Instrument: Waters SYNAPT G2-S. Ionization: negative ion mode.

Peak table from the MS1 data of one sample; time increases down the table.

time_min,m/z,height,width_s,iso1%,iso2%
8.27,263.166,4.0e2,32,-,-
8.27,832.600,3.1e2,9,-,-
8.28,816.573,1.3e3,24,-,-
8.28,457.242,6.7e2,7,-,-
8.28,331.190,3.8e2,7,-,-
8.28,594.242,3.6e2,7,-,-
8.30,966.466,1.6e3,38,-,-
8.30,437.220,8.2e2,10,-,-
8.30,438.263,5.8e2,13,-,-
8.30,451.264,5.1e2,10,-,-
8.30,508.338,5.0e2,14,-,-
8.30,730.253,4.9e2,17,-,-
8.30,889.454,4.4e2,13,-,-
8.30,897.567,3.5e2,11,-,-
8.32,970.496,9.6e2,62,-,-
8.32,775.546,7.4e2,10,-,-
8.32,662.267,6.5e2,30,-,-
8.32,311.222,5.8e2,18,-,-
8.32,705.237,5.7e2,15,-,-
8.32,592.325,4.7e2,19,-,-
8.32,620.252,3.5e2,12,-,-
8.34,811.527,1.2e3,38,-,-
8.34,614.267,7.1e2,50,-,-
8.34,838.561,6.5e2,6,-,-
8.34,372.159,6.1e2,56,-,-
8.34,687.233,5.0e2,26,-,-
8.34,538.247,4.3e2,17,-,-
8.35,325.200,6.0e2,11,-,-
8.35,351.182,3.6e2,5,-,-
8.37,274.885,1.0e3,26,-,-
8.37,967.469,9.2e2,46,71,-
8.37,598.302,8.1e2,7,-,-
8.37,269.137,6.2e2,8,-,-
8.37,697.278,5.6e2,12,-,-
8.37,870.554,4.5e2,9,-,-
8.39,815.380,7.5e2,10,-,-
8.39,776.548,5.9e2,14,-,-
8.39,874.480,5.8e2,15,70,-
8.39,386.174,5.7e2,23,-,-
8.39,992.482,4.4e2,23,-,-
